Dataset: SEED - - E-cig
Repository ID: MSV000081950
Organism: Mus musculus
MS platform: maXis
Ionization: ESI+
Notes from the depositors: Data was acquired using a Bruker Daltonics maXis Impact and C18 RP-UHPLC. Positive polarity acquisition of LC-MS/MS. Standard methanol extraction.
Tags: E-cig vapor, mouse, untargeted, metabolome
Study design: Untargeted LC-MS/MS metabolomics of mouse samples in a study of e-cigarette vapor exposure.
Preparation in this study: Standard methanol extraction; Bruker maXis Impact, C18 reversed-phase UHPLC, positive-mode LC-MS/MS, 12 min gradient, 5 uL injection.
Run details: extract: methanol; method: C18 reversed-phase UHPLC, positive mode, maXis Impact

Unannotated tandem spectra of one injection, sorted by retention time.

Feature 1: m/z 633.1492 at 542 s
mz & I \\
633.1513 & 100 \\
357.0659 & 16 \\
356.0705 & 11 \\
225.0431 & 8 \\
299.0588 & 8 \\
355.0617 & 7 \\
223.0617 & 7 \\
361.0339 & 6 \\
301.0633 & 5 \\
358.0737 & 5 \\
373.0990 & 4 \\
300.0619 & 4 \\
287.0001 & 4 \\

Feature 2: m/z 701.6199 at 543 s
mz & I \\
384.3253 & 100 \\
401.3515 & 48 \\
665.5984 & 33 \\
385.3285 & 31 \\
666.6022 & 16 \\
402.3551 & 13 \\
355.2982 & 10 \\
386.3318 & 4 \\
131.0842 & 4 \\
184.0714 & 4 \\
667.6013 & 3 \\
105.0684 & 3 \\
367.2992 & 3 \\
356.3017 & 3 \\
145.0985 & 2 \\

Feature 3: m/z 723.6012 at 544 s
mz & I \\
723.6013 & 100 \\
184.0719 & 2 \\

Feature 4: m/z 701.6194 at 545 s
mz & I \\
384.3254 & 100 \\
401.3519 & 40 \\
385.3286 & 29 \\
665.5978 & 21 \\
184.0726 & 12 \\
666.6007 & 11 \\
402.3549 & 11 \\
355.3004 & 9 \\
131.0834 & 4 \\
367.2989 & 4 \\
386.3346 & 4 \\
105.0681 & 3 \\
356.3017 & 3 \\
667.6061 & 2 \\
187.1465 & 2 \\

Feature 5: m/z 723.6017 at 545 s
mz & I \\
723.6014 & 100 \\
184.0700 & 18 \\
185.0747 & 2 \\
720.5501 & 1 \\

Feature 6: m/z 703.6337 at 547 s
mz & I \\
703.6330 & 100 \\
184.0722 & 20 \\
384.3246 & 13 \\
401.3518 & 7 \\
385.3299 & 5 \\
665.5933 & 4 \\
666.6014 & 2 \\
402.3559 & 2 \\
355.3002 & 1 \\
185.0760 & 1 \\
131.0849 & 1 \\

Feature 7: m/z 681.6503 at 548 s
mz & I \\
381.3831 & 100 \\
645.6306 & 75 \\
646.6315 & 39 \\
382.3853 & 27 \\
364.3557 & 22 \\
100.1099 & 9 \\
663.6446 & 8 \\
647.6312 & 8 \\
365.3611 & 7 \\
383.3903 & 5 \\
117.1364 & 4 \\

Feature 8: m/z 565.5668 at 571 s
mz & I \\
282.2773 & 100 \\
310.3094 & 76 \\
299.3042 & 29 \\
327.3369 & 26 \\
311.3126 & 23 \\
283.2806 & 19 \\
309.3246 & 15 \\
281.2956 & 10 \\
565.5643 & 9 \\
328.3366 & 4 \\
284.8149 & 3 \\

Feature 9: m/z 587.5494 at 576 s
mz & I \\
587.5503 & 100 \\
558.0125 & 5 \\
184.8861 & 3 \\

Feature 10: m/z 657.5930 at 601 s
mz & I \\
358.3092 & 100 \\
384.3262 & 78 \\
401.3532 & 37 \\
639.5840 & 31 \\
359.3132 & 29 \\
375.3361 & 25 \\
385.3272 & 22 \\
105.0694 & 15 \\
640.5844 & 13 \\
402.3555 & 11 \\
117.0664 & 8 \\
131.0844 & 7 \\
355.2929 & 6 \\
376.3387 & 6 \\
360.3155 & 5 \\
284.8130 & 5 \\
122.0974 & 4 \\
386.3383 & 4 \\

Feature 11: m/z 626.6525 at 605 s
mz & I \\
623.0315 & 100 \\
624.0348 & 65 \\
541.0099 & 12 \\
625.0355 & 9 \\
478.0036 & 7 \\
190.9017 & 7 \\
622.0331 & 7 \\
542.0101 & 6 \\
559.0167 & 6 \\
558.0089 & 5 \\
479.9923 & 4 \\
394.9778 & 4 \\
478.9885 & 4 \\
476.9990 & 4 \\
456.9941 & 3 \\
560.0273 & 3 \\
457.9923 & 3 \\
284.8088 & 3 \\

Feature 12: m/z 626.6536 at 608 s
mz & I \\
623.0302 & 100 \\
624.0342 & 80 \\
541.0090 & 15 \\
625.0399 & 12 \\
542.0123 & 8 \\
559.0186 & 7 \\
560.0233 & 7 \\
190.9006 & 7 \\
622.0250 & 5 \\
478.9951 & 4 \\
476.9957 & 4 \\
394.9758 & 3 \\
395.9870 & 3 \\
456.9812 & 3 \\
477.9883 & 3 \\
284.8127 & 3 \\
413.9779 & 3 \\
558.0132 & 3 \\

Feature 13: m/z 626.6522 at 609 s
mz & I \\
623.0327 & 100 \\
624.0349 & 74 \\
625.0367 & 15 \\
541.0074 & 11 \\
190.9001 & 8 \\
622.0293 & 7 \\
559.0228 & 5 \\
542.0080 & 4 \\
413.9748 & 3 \\
476.9917 & 3 \\
479.0015 & 3 \\
284.8126 & 3 \\
479.9955 & 3 \\
291.9390 & 3 \\
475.9862 & 3 \\
540.0078 & 3 \\
414.9762 & 3 \\
393.9683 & 2 \\

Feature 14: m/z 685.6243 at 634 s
mz & I \\
386.3412 & 100 \\
384.3245 & 66 \\
403.3675 & 28 \\
387.3436 & 24 \\
385.3276 & 24 \\
401.3514 & 23 \\
667.6113 & 17 \\
190.9007 & 11 \\
668.6149 & 10 \\
355.3009 & 7 \\
105.0687 & 7 \\
402.3513 & 7 \\
404.3686 & 5 \\
388.3492 & 4 \\
131.0833 & 4 \\
356.3029 & 3 \\
669.6210 & 2 \\
201.1649 & 2 \\

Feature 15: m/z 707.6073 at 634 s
mz & I \\
707.6068 & 100 \\
190.8986 & 6 \\
284.8116 & 2 \\

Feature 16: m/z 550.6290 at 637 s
mz & I \\
550.6281 & 100 \\
298.3494 & 2 \\
548.6097 & 1 \\
494.0076 & 1 \\
296.3297 & 1 \\

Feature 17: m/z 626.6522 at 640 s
mz & I \\
623.0338 & 100 \\
624.0336 & 73 \\
190.8992 & 21 \\
541.0120 & 12 \\
158.9627 & 6 \\
542.0182 & 6 \\
625.0338 & 5 \\
559.0156 & 5 \\
477.9932 & 4 \\
478.9936 & 4 \\
622.0389 & 4 \\

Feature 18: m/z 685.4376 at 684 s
mz & I \\
685.4359 & 100 \\
216.9270 & 1 \\
158.9602 & 1 \\
226.9514 & 1 \\

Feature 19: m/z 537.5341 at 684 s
mz & I \\
282.2782 & 100 \\
283.2836 & 20 \\
299.3061 & 20 \\
281.2944 & 12 \\
381.7952 & 8 \\
426.7974 & 8 \\
318.7908 & 7 \\
363.7869 & 6 \\
300.3051 & 5 \\
336.8001 & 4 \\
408.7857 & 4 \\
158.9617 & 4 \\
453.7917 & 3 \\
284.2842 & 3 \\
80.9460 & 3 \\

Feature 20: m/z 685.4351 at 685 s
mz & I \\
685.4376 & 100 \\
158.9640 & 4 \\
216.9177 & 3 \\
226.9515 & 3 \\
80.9460 & 2 \\

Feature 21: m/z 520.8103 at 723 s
mz & I \\
216.9219 & 100 \\
158.9620 & 95 \\
80.9472 & 58 \\

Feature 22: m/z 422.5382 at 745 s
mz & I \\
130.9998 & 100 \\
149.0101 & 49 \\
291.9311 & 13 \\
112.9877 & 10 \\
331.9547 & 9 \\
413.9729 & 8 \\
393.9689 & 8 \\
415.9735 & 7 \\
311.9458 & 6 \\
289.9451 & 5 \\
309.9495 & 5 \\
98.9739 & 5 \\
287.9453 & 4 \\
274.9268 & 4 \\
151.0065 & 4 \\

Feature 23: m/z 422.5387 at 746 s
mz & I \\
130.9997 & 100 \\
149.0106 & 28 \\
291.9327 & 13 \\
112.9897 & 12 \\
98.9744 & 11 \\
393.9684 & 9 \\
167.0218 & 7 \\
331.9536 & 6 \\
116.9826 & 6 \\
179.8767 & 5 \\
311.9419 & 5 \\
82.9787 & 5 \\
212.9090 & 4 \\
415.9736 & 4 \\
289.9326 & 4 \\
395.9688 & 4 \\
56.9663 & 4 \\
224.8767 & 4 \\
